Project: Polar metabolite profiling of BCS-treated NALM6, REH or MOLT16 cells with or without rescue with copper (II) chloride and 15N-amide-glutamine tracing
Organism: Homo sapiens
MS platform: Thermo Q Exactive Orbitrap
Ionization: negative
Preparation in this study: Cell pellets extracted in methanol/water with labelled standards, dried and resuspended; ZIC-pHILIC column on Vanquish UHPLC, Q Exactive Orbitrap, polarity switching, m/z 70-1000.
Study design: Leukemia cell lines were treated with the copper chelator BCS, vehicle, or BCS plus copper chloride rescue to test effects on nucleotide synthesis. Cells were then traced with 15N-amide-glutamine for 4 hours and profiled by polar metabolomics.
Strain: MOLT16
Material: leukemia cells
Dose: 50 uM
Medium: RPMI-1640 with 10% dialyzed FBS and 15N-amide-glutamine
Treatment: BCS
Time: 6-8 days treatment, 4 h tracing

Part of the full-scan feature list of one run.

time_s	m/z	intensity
149	133.043	3.3e6
149	136.055	3.1e6
158	94.981	4.5e6
161	222.983	7.9e6
161	461.042	3.5e6
161	364.062	2.4e6
163	170.003	5.0e6
167	148.996	2.3e7
167	259.032	3.7e6
167	150.003	3.0e6
173	178.993	3.5e7
173	446.972	4.5e6
180	135.058	1.1e8
195	106.042	4.1e6
198	94.981	5.0e6
202	458.910	2.3e7
202	410.961	9.0e6
202	381.971	5.2e6
204	170.011	3.9e6
204	124.993	3.4e6
207	94.981	4.7e6
210	138.988	3.3e6
213	123.058	2.5e6
214	101.025	3.3e6
216	129.021	2.7e7
216	365.976	1.1e7
216	121.001	5.5e6
216	429.936	4.6e6
216	111.011	4.1e6
220	426.938	2.4e8
220	184.962	7.1e7
220	228.952	1.4e7
220	338.958	1.4e7
220	292.965	1.4e7
220	124.996	6.4e6
220	153.068	4.6e6
220	142.965	4.6e6
220	382.948	3.8e6
220	289.954	3.5e6
220	99.009	2.7e6
220	520.965	2.4e6
223	126.970	1.5e7
223	123.011	3.0e6
224	186.958	6.4e6
226	185.966	4.9e6
229	135.058	1.9e7
229	138.021	7.7e6
230	123.058	5.1e6
231	154.965	3.7e7
231	167.006	4.7e6
233	258.095	3.0e6
234	153.994	8.0e6
234	155.968	2.8e6
236	156.960	3.5e6
236	106.997	2.6e6
237	822.911	5.2e6
237	87.885	4.3e6
237	394.756	3.7e6
238	258.089	4.2e6
238	395.170	2.5e6
239	110.993	4.2e7
245	395.174	4.8e6
245	106.997	4.0e6
245	257.877	2.9e6
249	306.967	3.3e6
249	395.179	3.0e6
250	106.997	3.9e6
252	94.996	3.1e6
253	257.869	6.9e6
253	394.752	3.6e6
255	258.094	8.9e6
255	395.175	4.0e6
258	258.979	8.8e6
258	229.960	7.1e6
259	122.993	6.1e7
259	153.994	1.2e7
260	258.088	3.4e6
260	197.978	2.8e6
260	138.970	2.4e6
262	394.752	4.1e6
263	258.091	1.1e7
263	257.877	5.0e6
263	123.988	4.0e6
263	307.004	3.1e6
263	153.990	2.9e6
263	87.996	2.5e6
263	257.936	2.5e6
265	175.487	2.4e6
266	110.993	6.4e7
266	257.869	6.4e6
266	258.004	4.2e6
266	382.966	3.0e6
268	154.986	9.8e6
268	258.095	8.8e6
268	395.180	3.2e6
269	258.008	3.8e6
269	139.025	2.6e6
271	87.885	9.2e6
271	138.993	3.7e6
271	164.019	3.6e6
271	176.985	2.6e6
272	257.869	8.4e6
272	261.974	3.1e6
272	87.997	2.6e6
273	106.997	6.6e6
273	306.967	4.0e6
273	82.996	2.4e6
275	395.174	5.1e6
276	394.764	2.8e6
276	207.983	3.0e6
278	107.993	1.0e7
278	112.989	4.4e6
278	205.975	3.7e6
278	175.983	2.8e6
278	274.001	2.8e6
278	277.944	2.5e6
279	174.985	2.2e7
279	164.990	5.7e6
279	394.751	4.0e6
279	87.997	3.7e6
279	153.990	2.8e6
279	138.970	2.4e6
282	258.096	7.9e6
282	212.019	4.4e6
282	395.181	3.9e6
282	394.924	2.7e6
284	257.873	1.3e7
284	257.956	3.3e6
284	258.012	3.1e6
285	172.024	1.3e7
285	153.994	1.3e7
285	226.009	7.2e6
285	123.996	5.8e6
285	175.487	3.8e6
285	218.991	2.7e6
285	246.986	2.7e6
286	124.996	1.5e7
286	197.482	5.3e6
286	176.985	2.6e6
286	395.008	2.5e6
286	173.008	2.5e6
288	257.960	5.1e6
288	87.997	3.0e6
288	155.978	2.8e6
288	257.939	2.6e6
289	206.991	3.8e6
291	189.980	2.5e6
291	138.944	2.3e6
292	110.993	7.1e7
292	230.991	4.1e7
292	198.991	1.7e7
292	151.982	9.0e6
292	175.011	7.9e6
292	184.024	3.8e6
292	168.047	3.4e6
292	262.983	2.6e6
292	258.025	2.5e6
292	229.017	2.5e6
294	213.993	2.6e7
294	153.994	1.2e7
294	258.089	9.0e6
294	197.978	4.2e6
294	243.986	3.9e6
294	200.014	2.9e6
294	274.001	2.8e6
294	229.999	2.7e6
294	154.998	2.6e6
295	394.752	4.2e6
295	106.997	6.0e6
295	175.487	3.0e6
296	352.971	1.7e7
297	153.998	3.4e8
297	155.994	1.6e7
297	395.173	5.7e6
297	262.989	3.1e6
297	321.985	2.7e6
298	257.876	6.9e6
298	306.968	4.4e6
298	335.017	3.7e6
298	87.997	3.7e6
298	277.990	3.0e6
298	364.992	2.5e6
300	153.994	1.4e7
300	277.996	4.0e6
300	307.004	3.7e6
301	258.088	8.7e6
301	257.956	3.6e6
301	258.021	2.6e6
301	257.939	2.3e6
302	139.991	3.6e7
302	216.980	1.2e7
302	200.985	2.6e6
302	176.985	2.5e6
304	258.979	1.0e7
304	215.988	3.6e6
304	175.983	2.7e6
305	350.976	2.0e8
305	261.982	3.0e7
305	274.981	1.3e7
305	244.974	1.1e7
305	87.997	4.4e6
305	307.003	4.0e6
305	234.970	3.9e6
305	153.990	3.4e6
305	243.991	2.6e6
305	233.978	2.4e6
306	257.964	9.4e6
307	170.997	1.4e7
307	353.975	3.2e6
307	138.944	2.8e6
308	258.089	7.5e6
308	395.168	4.1e6
308	140.983	2.5e7
308	212.985	8.9e6
308	261.974	6.0e6
308	234.986	4.2e6
308	257.952	2.8e6
308	261.991	2.5e6
309	303.975	6.0e7
310	196.980	4.0e7
310	301.012	7.6e6
310	185.970	5.9e6
310	111.996	5.6e6
311	257.872	1.2e7
311	193.009	1.4e7
311	154.986	1.2e7
311	258.095	1.0e7
311	394.987	9.8e6
311	174.003	5.5e6
311	395.180	5.4e6
311	232.994	5.4e6
311	229.999	2.5e6
312	257.868	4.7e6
313	155.002	2.3e7
313	124.000	9.4e6
313	154.997	4.3e6
313	175.983	2.5e6
314	258.092	1.4e7
314	257.875	9.9e6
314	94.996	5.5e6
314	134.009	5.4e6
314	215.988	3.4e6
315	259.978	3.3e8
315	258.000	1.1e7
315	277.976	7.2e6
315	232.987	4.6e6
315	257.956	3.3e6
315	305.979	2.4e6
317	790.939	4.1e8
317	792.937	9.4e7
317	87.885	2.0e7
317	153.994	1.2e7
317	87.884	6.6e6
317	278.984	4.6e6
317	258.025	3.0e6
317	88.107	2.5e6
318	275.980	7.3e7
318	110.993	7.1e7
318	258.979	1.2e7
318	203.996	1.1e7
318	204.980	1.0e7
318	198.003	5.1e6
318	202.988	4.7e6
318	352.982	4.2e6
318	394.751	4.1e6
318	228.997	3.5e6
318	262.983	3.0e6
319	261.215	4.1e6
320	233.982	3.3e7
320	199.011	2.7e7
320	304.979	9.8e6
320	135.988	9.2e6
320	305.971	7.2e6
320	206.991	3.5e6
320	207.983	2.7e6
320	82.996	2.6e6
321	398.968	4.9e6
323	394.966	2.6e9
323	306.986	6.4e8
323	396.961	2.1e8
323	791.942	1.4e8
323	257.996	2.8e7
323	398.956	5.7e6
323	153.990	3.2e6
323	139.031	2.7e6
323	176.985	2.5e6
324	197.988	2.1e8
324	138.021	3.6e7
324	200.019	3.2e7
324	205.988	2.9e7
324	171.989	9.3e6
324	275.973	8.2e6
324	394.762	5.6e6
324	364.992	2.6e6
326	245.982	1.7e7
326	217.987	1.5e7
326	189.993	6.4e6
326	795.937	3.3e6
326	235.978	3.2e6
326	130.089	3.2e6
326	380.986	3.2e6
326	167.006	2.9e6
327	257.982	3.7e9
327	229.987	3.4e8
327	169.993	1.8e8
327	153.994	1.5e7
327	201.022	5.1e6
327	189.980	2.9e6
327	286.972	2.4e6
328	138.988	5.4e8
328	260.981	4.5e7
328	260.988	3.7e7
328	201.993	1.1e7
328	214.988	6.0e6
328	124.988	4.6e6
328	241.975	2.7e6
330	273.977	7.4e7
330	152.990	2.4e8
330	231.990	3.4e7
330	257.873	1.3e7
330	106.997	6.8e6
330	261.996	5.9e6
330	188.985	5.1e6
331	259.985	3.9e8
331	242.983	2.8e7
331	228.979	9.2e6
331	395.000	6.7e6
331	394.924	2.6e6
331	168.985	1.3e7
331	794.937	1.0e7
331	309.985	8.1e6
331	201.003	6.6e6
331	94.996	5.7e6
331	258.096	5.3e6
331	87.997	4.5e6
331	258.008	4.2e6
331	214.996	4.0e6
331	197.978	3.7e6
331	168.047	3.4e6
331	395.181	3.3e6
331	262.984	3.1e6
331	261.991	2.9e6
333	110.993	7.6e7
333	257.968	2.9e7
333	258.090	1.2e7
333	139.987	5.9e6
333	140.992	3.0e6
334	122.993	7.6e7
334	260.993	3.4e7
334	231.983	3.2e7
334	351.979	2.7e7
334	257.993	2.0e7
334	308.991	9.6e6
334	162.003	7.7e6
334	395.174	6.4e6
334	256.975	6.4e6
334	307.004	4.5e6
334	154.998	3.0e6
335	232.975	3.3e7
336	397.964	3.4e7
336	257.971	2.3e7
336	227.006	2.3e7
336	171.016	7.6e6
336	177.980	5.4e6
336	225.998	5.2e6
336	200.014	3.1e6
336	218.991	2.4e6
337	395.969	4.3e8
337	394.939	1.6e7
337	394.944	1.5e7
337	276.988	4.2e7
337	394.757	7.0e6
337	258.088	6.2e6
337	98.743	5.6e6
337	395.168	5.3e6
337	321.985	3.4e6
337	152.987	3.1e6
337	175.487	3.1e6
337	152.986	2.5e6
339	230.982	1.1e7
339	215.996	8.6e6
339	141.987	2.7e6
339	257.940	2.5e6
340	197.482	4.5e6
340	138.993	4.1e6
340	258.009	3.5e6
340	259.971	3.0e6
340	139.025	2.4e6
342	199.984	1.2e7
342	394.763	4.9e6
342	306.968	3.8e6
342	257.956	3.6e6
342	206.991	3.2e6
342	262.984	2.7e6
343	228.014	1.8e7
343	198.016	2.6e6
343	625.950	2.5e6
344	257.877	2.4e6
344	123.017	2.7e6
346	413.085	4.4e6
